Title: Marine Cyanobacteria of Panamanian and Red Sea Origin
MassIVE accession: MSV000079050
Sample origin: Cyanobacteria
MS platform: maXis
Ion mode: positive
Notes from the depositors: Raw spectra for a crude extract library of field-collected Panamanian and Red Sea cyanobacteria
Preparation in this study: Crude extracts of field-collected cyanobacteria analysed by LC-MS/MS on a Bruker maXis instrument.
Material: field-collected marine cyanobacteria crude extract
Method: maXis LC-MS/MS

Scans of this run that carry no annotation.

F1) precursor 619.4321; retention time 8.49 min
619.4366 10000
575.8243 762
494.2992 750
437.3326 1009
425.3288 886
419.4030 738
413.4596 800
393.3771 1033
360.3388 750
337.2572 824
313.2738 1353
297.2443 714
261.1148 849
188.1195 750

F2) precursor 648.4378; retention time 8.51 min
648.4443 10000
645.3752 1691
628.2106 1332
626.1585 852
587.1754 1238
549.1863 1278
467.3907 1185
463.1759 1092
366.1966 1025
313.2850 865
280.2368 1092
197.1366 1212
138.0912 1198
137.1012 1384

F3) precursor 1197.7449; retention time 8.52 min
1197.7570 834
1136.6915 474
635.3470 311
634.3344 352
633.3392 2007
632.3423 6768
631.3430 3328
631.1721 320
630.3422 10000
594.2036 262
551.2576 289
503.0612 271
413.2125 262
409.2801 284

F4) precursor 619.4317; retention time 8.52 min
619.4381 10000
616.6447 612
564.4091 830
557.8452 664
544.8629 737
464.2242 789
425.3257 789
419.4048 1100
395.2833 654
322.6804 643
322.2756 695
313.2705 1017
290.2054 643
140.0581 633

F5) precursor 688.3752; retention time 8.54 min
688.3839 10000
658.3540 837
656.3455 930
629.3522 566
624.3267 566
595.3232 609
592.3130 592
501.2310 693
471.2191 600
392.1591 575
388.2469 1082
371.1670 609
355.1437 558
351.1260 693

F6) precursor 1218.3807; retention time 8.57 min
1218.3916 3289
610.2034 2198
609.2670 1522
609.1998 4863
592.1875 1375
591.1898 3594
567.1946 2189
551.1821 2008
550.1788 6626
549.1765 10000
535.1813 1226
534.1725 1565
533.1785 2822
532.1763 1597

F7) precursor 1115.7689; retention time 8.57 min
1111.7330 3501
1110.7572 4309
1100.7760 4175
1099.7450 2693
1098.7524 10000
691.4689 3164
676.4713 2290
577.3828 3804
563.3857 2559
522.3713 2627
451.3293 2189
281.1893 2627
197.1640 2795
142.1040 2087

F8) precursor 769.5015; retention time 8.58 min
769.5070 10000
767.5438 293
766.5436 764
739.4871 1124
738.4852 1521
737.4794 4192
707.4648 246
706.4525 329
705.4551 730
653.4151 184
652.4059 378
651.4037 1101
163.1161 173
155.1084 311

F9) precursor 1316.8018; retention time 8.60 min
1316.8162 1981
690.3829 6230
689.3834 8018
688.3843 10000
632.3452 2174
630.3359 3586
596.3641 3047
564.3361 3367
467.2880 2866
372.2093 2563
340.1857 2383
308.1973 3367
257.1497 5015
129.1017 1995

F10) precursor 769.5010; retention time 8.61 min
769.5067 10000
767.5416 421
766.5405 572
739.4876 360
738.4818 1230
737.4788 2546
706.4556 317
705.4565 382
683.4379 157
652.4100 274
651.4073 798
571.3727 107
556.3711 110
137.0932 110

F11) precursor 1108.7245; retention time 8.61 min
1108.7308 10000
1106.7184 372
1088.7679 316
1087.7457 431
1086.7466 309
973.6579 158
752.9495 151
746.5222 162
678.4864 250
550.1766 147
547.2589 140
338.2404 221
281.1741 158
156.0997 158

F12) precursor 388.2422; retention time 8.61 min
388.2449 10000
302.1566 548
258.9910 558
249.1543 471
229.1488 558
194.1126 645
176.1072 394
152.1462 481
145.1042 587
106.0637 596

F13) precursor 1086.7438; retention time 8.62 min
1086.7510 10000
1084.7277 2871
1083.7178 4932
1082.7097 4500
679.4828 2196
678.4816 1658
565.3964 2228
412.2827 1626
409.2792 2291
296.1929 2482
281.1823 1605
225.1581 1499
168.1020 1890
156.0998 2915

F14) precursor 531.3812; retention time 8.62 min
531.3874 10000
506.6891 865
445.7252 922
363.1029 908
359.6511 880
351.1775 823
288.1892 823
239.1793 1305
225.2278 809
198.1317 908
175.1390 894
168.1013 1092
166.1267 1092
157.1331 1248

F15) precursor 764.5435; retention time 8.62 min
738.4847 1465
737.4816 10000
715.4960 1685
651.4050 2246
587.3896 1917
555.3631 5176
523.3470 2588
377.2332 1884
221.1528 2258
195.1395 1520
183.1010 3789
169.1193 1619
155.1057 7729
123.0778 1862

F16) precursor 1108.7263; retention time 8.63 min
1108.7350 10000
1106.7189 367
1088.7457 173
1087.7675 346
1086.7461 257
1067.4148 160
623.3147 149
579.3842 157
562.8445 207
550.1863 238
410.2802 181
409.2715 170
363.2548 152
281.2630 168

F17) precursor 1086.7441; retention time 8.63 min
1086.7554 10000
1084.7155 2732
1083.7112 5020
1082.7213 6016
678.4786 1522
565.3925 2983
409.2805 3098
312.2285 1844
296.1982 1920
285.2182 1553
281.1850 2173
225.1576 1515
168.1001 1730
156.1013 4622

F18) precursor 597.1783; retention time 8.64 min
597.1843 10000
572.1855 1354
571.1873 2039
569.1844 2153
553.1737 1143
551.1790 1652
499.1647 2346
497.1592 2030
483.1446 1187
482.1421 1107
470.1226 1283
469.1259 1256
468.1201 1177
467.1135 1160

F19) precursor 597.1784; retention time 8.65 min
597.1832 10000
572.1890 1143
571.1829 1832
570.1951 965
569.1865 3289
568.1459 1274
553.1754 1140
551.1771 1511
499.1625 1315
498.1577 998
497.1615 2367
495.1539 1752
482.1431 1660
468.1281 1133

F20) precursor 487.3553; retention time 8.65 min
487.3603 10000
484.3853 618
435.7437 711
390.3180 454
388.2469 1049
305.1683 548
294.0641 664
192.0544 676
155.0736 664

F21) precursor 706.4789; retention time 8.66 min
706.4866 10000
693.9207 605
676.4880 435
605.4759 539
560.3667 577
551.2564 786
425.2174 359
243.1550 587
111.0803 454

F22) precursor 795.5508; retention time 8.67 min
795.5626 10000
793.5425 804
793.5085 546
615.4039 1638
599.4358 661
549.1735 575
449.2691 819
388.2475 1207
379.1956 1078
313.2711 1020
206.1205 675
143.0921 862
141.0944 920
111.0784 718

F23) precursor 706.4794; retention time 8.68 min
706.4869 10000
704.4323 292
688.1897 327
680.5363 302
676.4714 418
622.2731 287
524.8011 297
343.1556 297
248.1671 312
221.1222 292
173.0935 392
137.0989 307
131.0860 438
93.0740 292

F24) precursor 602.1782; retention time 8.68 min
602.1862 5117
600.1824 8856
599.1810 10000
573.1813 2985
572.1875 2518
572.1528 1678
571.1836 3253
555.1702 2309
512.1261 1372
501.1591 1574
499.1574 2874
498.1548 1452
472.1248 1469
471.1165 1784

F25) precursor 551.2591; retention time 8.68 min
551.2645 10000
549.3173 793
549.2543 837
543.8794 738
533.2526 969
524.2637 947
523.2294 716
474.2348 936
463.2177 760
461.2297 771
449.2072 804
412.2778 782
233.1245 760
156.1005 1421

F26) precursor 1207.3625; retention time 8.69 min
1207.3781 574
613.1650 584
612.1694 967
611.1593 1113
603.1904 1138
602.1806 1798
601.1779 6226
600.1796 3574
599.1798 8247
598.1843 4531
597.2625 770
597.1838 10000
596.1673 619
587.2285 815

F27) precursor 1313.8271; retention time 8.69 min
746.4279 312
706.4716 335
701.1844 381
693.3995 362
692.3846 298
691.3818 1785
690.3837 4082
689.3859 5176
688.3819 10000
633.1345 518
629.3444 495
597.1792 500
372.2154 454
308.1955 472

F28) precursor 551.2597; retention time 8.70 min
551.2653 10000
549.4313 716
549.3381 875
524.2609 628
523.2663 778
507.2698 1194
478.2227 619
463.2895 610
463.2151 1025
461.2347 804
436.2643 716
434.2436 760
422.2428 637
186.1121 893

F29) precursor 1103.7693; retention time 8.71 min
1088.7491 2069
1087.7562 4988
1086.7500 10000
679.4838 1566
678.4727 2260
566.4041 1443
565.3933 2271
563.3665 1465
562.8572 1555
412.2812 1387
409.2795 1744
398.3012 1163
338.2460 1410
156.1021 1946

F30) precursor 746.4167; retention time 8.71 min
746.4241 10000
744.5504 1178
719.3978 1014
714.3896 918
655.3427 876
654.3615 2000
626.3358 1137
621.3426 1110
620.3307 1411
618.3000 904
551.2599 891
388.2438 945
388.1882 1479
137.0965 1246

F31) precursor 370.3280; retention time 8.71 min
353.3238 2440
352.3205 10000
324.1252 688
311.3141 2861
310.3078 6821
301.1917 688
294.2874 978
293.2881 1208
181.1537 640
175.1298 930
167.1418 676
139.1111 1051
117.0725 797
109.0961 701

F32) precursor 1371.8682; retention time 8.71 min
749.4229 2422
748.4233 4954
747.4260 3203
746.4229 10000
691.3845 1605
690.3797 2150
689.3858 2401
688.3833 5010
687.1781 496
601.1705 377
600.1649 691
599.1688 656
597.1819 509
562.8583 649

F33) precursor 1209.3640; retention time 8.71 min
1207.3812 787
615.1653 1581
613.1605 2307
612.1700 1161
611.1576 2208
603.1832 680
602.1817 2422
601.1795 6079
600.1812 4202
599.1797 10000
598.1851 3301
597.1812 6997
596.1727 779
581.3087 1054

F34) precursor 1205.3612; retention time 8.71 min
613.1610 1011
612.1644 792
611.1582 1552
603.1846 708
602.1811 992
601.1782 3555
600.1830 3174
599.1794 3406
598.1839 5679
597.1848 10000
596.1757 940
582.3178 786
581.3176 966
562.8614 721

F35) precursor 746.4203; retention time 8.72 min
746.4258 10000
716.3924 1033
685.3740 1194
684.3790 1252
682.3809 1018
652.3542 813
590.3176 667
588.3049 718
586.3109 784
500.2419 630
461.2009 959
456.2157 718
388.2496 674
388.1775 1011

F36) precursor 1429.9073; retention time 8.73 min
1429.9066 301
832.3216 223
806.4617 255
752.1134 230
751.4443 223
750.4296 544
749.4312 1351
748.4257 5376
747.4280 3650
747.3524 226
746.7048 279
746.4241 10000
601.1779 311
597.1840 279

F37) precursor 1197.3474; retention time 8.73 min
604.1913 561
603.1819 451
602.1818 1356
602.0790 398
601.1793 5464
600.1826 4570
599.1818 7031
598.1861 4084
597.2710 374
597.1840 10000
596.1734 493
582.3120 285
581.3203 347
569.1732 291

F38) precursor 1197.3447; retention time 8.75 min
1195.3501 316
604.1821 257
603.1844 884
602.1839 2729
601.1801 6484
600.1826 4705
599.1813 9419
598.2638 242
598.1853 6309
597.1829 10000
596.1796 600
573.1855 261
571.1875 250
570.1921 360

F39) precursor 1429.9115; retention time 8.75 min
1429.9180 455
750.4327 1033
749.4250 2164
748.4257 5586
747.4292 4880
746.4263 10000
746.2427 221
621.1628 228
599.1749 357
597.1723 462
596.1855 242
581.3115 252
494.8478 214
387.9046 203

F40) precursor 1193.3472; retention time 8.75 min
603.1776 230
602.1833 945
601.1799 3318
600.1822 2571
599.1828 4731
598.1857 4067
597.1829 10000
596.1724 709
581.3077 347
569.1829 206

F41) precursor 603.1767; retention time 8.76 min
603.1849 1173
601.1807 10000
600.1816 4565
574.1898 919
573.1852 2136
572.1876 1675
572.1392 963
555.1716 1852
501.1609 1083
500.1559 844
499.1538 1769
486.1401 963
472.1248 1635
471.1212 963

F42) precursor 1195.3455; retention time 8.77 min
1109.7380 276
603.1838 268
602.1780 1166
601.1773 3555
600.1826 3262
599.1801 6650
598.1853 3330
597.2690 745
597.1833 10000
596.1716 531
595.2864 281
581.3044 260
569.1881 466
551.2627 276

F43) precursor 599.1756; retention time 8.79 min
599.1801 6177
597.2681 5830
597.1840 10000
573.1870 2291
572.1905 1482
571.1838 2236
569.1841 2800
568.1438 2188
553.2775 1892
553.1673 1372
499.1591 1586
498.1593 1361
497.1637 1788
484.1446 1859

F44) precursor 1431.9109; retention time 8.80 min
1429.9128 345
808.4708 231
750.8267 307
750.4356 490
749.4294 1855
748.4243 3953
747.4252 4238
746.5397 212
746.4237 10000
691.3810 281
690.3973 478
688.3929 379
601.1683 288

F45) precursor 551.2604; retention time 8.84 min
551.2653 10000
533.2573 431
524.2729 400
523.2702 571
505.2604 284
493.2608 417
477.2260 233
464.2162 410
463.2148 907
462.2366 323
461.2325 898
451.2471 400
450.2374 570
421.1977 267

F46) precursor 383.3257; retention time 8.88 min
383.3289 2827
366.3234 1360
365.3205 1407
364.3216 1323
324.2563 1541
254.1389 1744
212.1281 5200
195.1202 1962
194.1176 10000
176.1070 1372
167.1082 1481
148.1125 3960
134.0955 1588
121.1031 1481

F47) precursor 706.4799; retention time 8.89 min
706.4855 10000
704.4689 152
704.3708 140
496.2158 107
389.6731 103
388.2380 145
383.2436 108
290.1008 112
259.2510 108
195.1378 97
189.0864 105
180.1024 100
155.1008 97
113.0603 97

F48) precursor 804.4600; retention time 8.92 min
804.4697 10000
772.4426 1130
746.4307 506
744.4257 793
742.4179 590
726.4058 478
711.4128 822
648.3550 534
568.2850 478
417.1724 499
389.2631 478
388.2460 801
374.1314 520
219.0159 485

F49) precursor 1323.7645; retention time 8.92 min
1323.7783 10000
1238.7174 1213
881.5422 813
608.3681 594
607.3559 1174
583.2792 787
582.3539 671
581.3571 529
576.3591 942
575.3580 542
549.3405 620
351.1873 864
325.1737 878
242.1460 1045

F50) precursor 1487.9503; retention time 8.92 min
808.4794 604
807.4645 1967
806.4658 3923
805.4720 3982
804.4690 9009
750.4330 565
749.4300 3125
748.4252 6133
747.5391 370
747.4260 2688
746.4248 10000
578.3710 574
551.2728 497

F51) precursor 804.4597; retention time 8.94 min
804.4636 10000
777.4556 640
774.4423 1353
773.4380 759
772.4357 1940
712.3970 574
711.4115 1320
710.3914 851
708.3836 634
678.3793 1075
647.3547 838
646.3557 693
592.3000 594
137.0961 667

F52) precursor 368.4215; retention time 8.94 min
368.4230 10000
366.3253 2213
365.3164 877
336.2350 1322
262.2539 958
256.2981 1215
225.1059 810
212.1306 1147
194.1191 1053
184.0930 769
161.0989 1471
156.1768 1255
123.0409 769
110.1061 782

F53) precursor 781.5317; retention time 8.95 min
781.5391 10000
779.4985 714
778.5113 613
710.3990 739
681.3896 601
640.2414 776
530.2313 513
473.2821 701
409.1676 739
335.3167 726
184.0822 826
175.1483 751
174.1286 789
137.0966 1239

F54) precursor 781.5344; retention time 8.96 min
781.5399 10000
779.5061 637
779.4529 605
778.6317 435
725.5145 657
627.7565 397
582.7304 416
542.7985 403
526.3416 390
524.7686 449
217.1621 533
206.1221 455
167.1070 358
157.1033 585

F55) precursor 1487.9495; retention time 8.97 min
1487.9501 292
808.4737 287
807.4769 490
806.4648 1133
805.4667 1207
804.4669 2157
751.4265 317
750.4308 435
749.4236 1885
748.4251 3474
747.4274 3994
746.5278 277
746.4241 10000
661.5970 287

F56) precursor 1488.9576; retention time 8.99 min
808.4738 527
807.4640 1181
806.4632 1622
805.4742 1564
804.4686 4104
749.4258 2379
748.4240 5898
747.4315 3542
746.4277 10000
746.3244 323

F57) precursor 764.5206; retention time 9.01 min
764.5274 10000
762.5126 129
761.5294 157
737.5250 79
734.5170 146
667.5078 84
555.3848 146
454.2401 78
313.2758 117
312.2207 78
245.1700 73
205.1215 72
182.1107 80
133.0403 88

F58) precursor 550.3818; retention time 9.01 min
550.3878 4978
533.2565 6313
523.2700 3962
486.3658 6729
486.3350 6958
460.2190 3872
454.3010 7095
308.2029 4102
231.1106 3826
174.1297 4377
144.0792 4148
137.0934 10000
111.0783 3916
105.0717 4194

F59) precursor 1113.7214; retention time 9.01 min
1113.7358 613
1111.7526 1381
1110.7540 1337
1109.7395 1326
808.4777 1434
807.5610 537
807.4683 2191
806.4706 4917
805.4725 5981
804.4663 10000
772.4354 1238
583.2892 471
546.3488 646
409.3436 1008

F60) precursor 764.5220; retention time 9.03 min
764.5276 10000
762.6897 53
762.5319 94
762.4515 69
761.5123 68
761.4410 66
734.5157 119
732.5031 132
556.3832 65
555.3814 138
390.7522 71
358.2466 65
255.1841 54
137.0979 65

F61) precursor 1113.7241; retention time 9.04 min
1111.7574 1525
1110.7478 1956
1108.7172 698
880.4084 815
808.4701 1385
807.4636 4167
806.4658 4924
805.4688 4004
804.5938 605
804.4668 10000
549.2543 780
311.2591 652
174.1471 663
169.1728 687

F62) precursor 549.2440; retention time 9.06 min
549.2466 10000
534.2553 2930
533.2569 5933
515.2637 1772
508.2395 2389
507.2365 4182
505.2682 1715
505.2346 1753
477.2688 2312
461.2243 4912
460.2254 4297
458.2038 1792
155.0991 1696
137.0948 5723

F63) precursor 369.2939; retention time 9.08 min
369.2978 10000
367.1854 463
345.1838 893
336.2363 438
299.1787 1234
258.3135 528
256.2980 1129
254.2865 576
215.0883 1063
195.1452 519
167.0349 471
165.0337 479
156.1721 731
149.0990 828

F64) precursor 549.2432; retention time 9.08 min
549.2473 10000
547.2177 3132
534.2732 2122
533.2607 4243
523.2752 2903
518.3597 2600
508.2495 2751
507.2404 4470
494.2416 1919
477.2571 1869
463.2127 2878
460.2294 2778
449.2169 1970
147.1128 1945

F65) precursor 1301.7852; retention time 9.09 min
1301.7924 1142
582.3552 3450
581.3528 10000
550.3270 1262
549.3282 3979
485.2961 1431
484.2975 2079
452.2733 2729
357.2043 1635
326.1796 1226
325.1737 3306
308.1966 1298
242.1361 4626
142.0858 2428

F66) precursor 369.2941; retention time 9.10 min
369.2971 10000
367.1664 268
345.1861 668
336.8373 234
327.1723 483
319.2282 253
316.1831 241
308.2920 370
299.1782 1018
256.2954 581
195.1342 234
156.1752 298
119.0869 309
105.0673 354

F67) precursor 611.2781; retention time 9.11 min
609.2749 1752
582.1326 1526
581.2556 1823
580.2651 2542
579.2612 10000
550.2501 1780
549.2487 1963
548.2439 4802
541.1234 1313
538.1281 2246
476.2154 1567
475.2096 4844
415.2497 2683
131.0835 1469

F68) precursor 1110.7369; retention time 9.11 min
1110.7455 10000
1108.7427 1246
1107.7384 1863
1106.7330 1709
807.4667 854
806.4687 3696
805.4704 4551
804.4664 8823
718.3785 840
624.8759 994
567.2598 1302
564.8527 826
393.2382 966
227.1847 812

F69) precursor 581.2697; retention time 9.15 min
579.3104 493
551.2545 612
550.2501 2922
549.2484 10000
521.2527 714
507.2307 682
503.2406 543
477.2250 1300
476.2172 1887
461.2254 493
448.2273 543
433.1975 859
340.1833 619
323.1012 600

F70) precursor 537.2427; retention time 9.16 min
537.2474 10000
535.3154 804
511.2573 815
510.2516 847
509.2566 2573
449.2259 729
437.2296 804
409.2336 1211
408.1916 933
369.3033 847
327.1990 890
306.1668 954
181.1233 1072
115.0884 782

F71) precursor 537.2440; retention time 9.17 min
537.2494 10000
535.2323 646
510.2524 1588
509.2558 2654
508.2061 745
482.2642 512
481.2557 817
480.2179 533
463.2498 491
463.2115 497
450.2017 507
449.1956 657
437.2326 993
436.2241 844

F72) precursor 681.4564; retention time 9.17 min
679.2365 1097
678.5391 1003
585.3260 817
375.1951 864
374.1931 2183
373.1975 1704
372.1954 10000
369.2987 1015
348.1886 864
347.1820 2578
346.1869 3501
345.1835 8438
327.1696 1331
210.1469 1470

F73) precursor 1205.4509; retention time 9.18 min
1203.7914 298
1202.7927 402
909.4404 389
616.4060 310
615.3640 548
614.1650 396
611.1640 591
554.2667 378
553.2650 822
552.2700 3408
551.2624 10000
550.2410 676
549.2548 1035
537.2457 292

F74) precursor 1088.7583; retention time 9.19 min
1088.7698 1666
605.3621 814
603.3184 866
582.4234 840
567.3943 1116
552.2665 2349
551.2607 10000
549.2612 801
537.2559 1129
409.2813 1456
382.2294 814
328.1370 840
156.1034 1037
128.1055 827

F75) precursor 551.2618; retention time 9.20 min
551.2662 10000
534.2573 625
533.2551 1764
524.2715 201
523.2696 505
495.2749 186
494.2661 216
477.2628 181
464.2141 175
463.2129 376
461.2320 524
460.2253 370
450.2396 224
449.2312 177

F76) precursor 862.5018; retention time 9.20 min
862.5058 10000
832.4876 1268
831.4755 1383
830.4815 846
787.6466 800
768.4288 720
735.4133 720
552.2695 846
520.3060 1006
519.2939 2389
511.2303 789
412.2708 823
316.0800 709
118.1250 697

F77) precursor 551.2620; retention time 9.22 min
551.2665 10000
535.2585 162
534.2589 696
533.2563 2152
524.2717 206
523.2717 699
495.2747 249
477.2649 189
463.2136 495
461.2306 436
460.2247 562
450.2386 163
449.2320 174
435.2159 213

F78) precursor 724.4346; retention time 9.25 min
724.4377 10000
722.5287 1021
721.4934 1687
696.5160 871
695.5074 1129
694.4911 844
641.2922 803
428.7143 789
379.1992 925
378.2962 1428
369.2999 1497
207.0629 789
165.1308 871
142.9422 871

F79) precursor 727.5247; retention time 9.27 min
727.5303 10000
725.5195 3354
725.4446 3203
724.4985 1683
724.4422 2450
697.5231 905
696.4319 955
685.4340 942
625.2984 804
425.3031 829
369.3042 1080
313.2745 892
255.1650 804
216.1350 880

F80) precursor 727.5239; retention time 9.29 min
727.5309 10000
725.5038 1453
725.4507 1752
725.3585 584
724.4403 3391
723.5018 1111
698.5206 826
697.5132 940
664.4272 726
521.3049 641
329.1794 897
313.2760 684
313.1560 840
135.1174 812

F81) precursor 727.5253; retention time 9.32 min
727.5351 10000
725.5427 1156
725.4444 2395
724.5074 837
724.4494 3484
723.3658 645
640.2922 477
609.3478 519
605.2945 528
557.3636 729
474.2963 519
405.2509 511
391.2922 662
77.0089 503

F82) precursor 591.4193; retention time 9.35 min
589.4290 10000
589.2267 1318
588.3563 1101
571.2313 973
558.4442 960
552.2838 999
549.2410 999
513.2430 922
430.3724 1332
429.3584 1011
412.3651 1370
411.3636 1498
233.1741 1652
204.1523 1075

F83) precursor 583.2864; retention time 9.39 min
583.2902 10000
581.4199 786
581.2700 1594
552.2612 622
551.2649 1277
549.2494 1550
536.2386 1409
510.2615 829
509.2592 710
476.2142 1005
473.7522 633
444.7690 677
336.1729 622
308.2688 644

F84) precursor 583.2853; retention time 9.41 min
583.2910 10000
581.2679 744
581.2328 916
556.3188 885
555.2938 1057
552.2673 900
551.2578 775
538.2421 658
537.2512 1613
536.2424 2632
523.2832 634
509.2589 1268
495.2384 853
435.2178 728

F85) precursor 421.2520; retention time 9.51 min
421.2569 10000
419.2796 528
404.3535 722
387.3446 792
339.2544 833
331.2831 861
287.2421 1069
204.1839 611
171.1383 903
153.0531 528

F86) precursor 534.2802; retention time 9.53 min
534.2859 10000
532.4659 996
532.4277 996
507.2872 1809
506.2936 2720
489.2493 926
473.2292 1010
462.2313 1333
461.2319 3479
457.3141 912
447.2246 1487
434.2482 1220
420.0776 814
229.2006 828

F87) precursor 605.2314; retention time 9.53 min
605.2375 8408
603.4023 3813
603.2227 10000
550.2562 4324
549.2508 5137
547.2332 4023
531.2401 5435
527.2100 5254
503.2502 4294
501.2231 4656
500.2203 4744
499.2163 4475
498.2062 3723
486.2036 5015

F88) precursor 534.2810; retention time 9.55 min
534.2867 10000
518.2626 615
517.2526 749
506.2911 1549
489.2668 563
462.2354 801
461.2318 1667
448.2213 593
447.2185 1624
435.2536 1252
434.2549 563
433.2375 964
419.2309 556
370.1909 504

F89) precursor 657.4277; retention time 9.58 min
546.3120 3230
545.3119 7109
528.3090 1676
527.2977 3970
490.2542 1885
489.2483 5635
472.2301 1753
471.2346 1621
433.1878 4399
324.1916 2250
323.1851 10000
267.1221 6948
219.1750 2944
163.1107 3748

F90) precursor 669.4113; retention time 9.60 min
669.4168 10000
667.4054 613
653.1742 750
652.1658 580
594.1544 704
592.1550 861
550.2538 672
498.3119 966
497.3093 2380
477.2246 711
413.1772 1833
313.2738 952
267.1178 842
239.2381 620

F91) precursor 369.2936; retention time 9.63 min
369.2966 10000
367.3365 941
345.1885 384
327.1748 1069
309.2888 347
308.2999 384
299.1784 457
285.2550 402
264.2688 968
248.2402 402
248.0950 575
216.1816 530
173.1311 447
131.0827 502
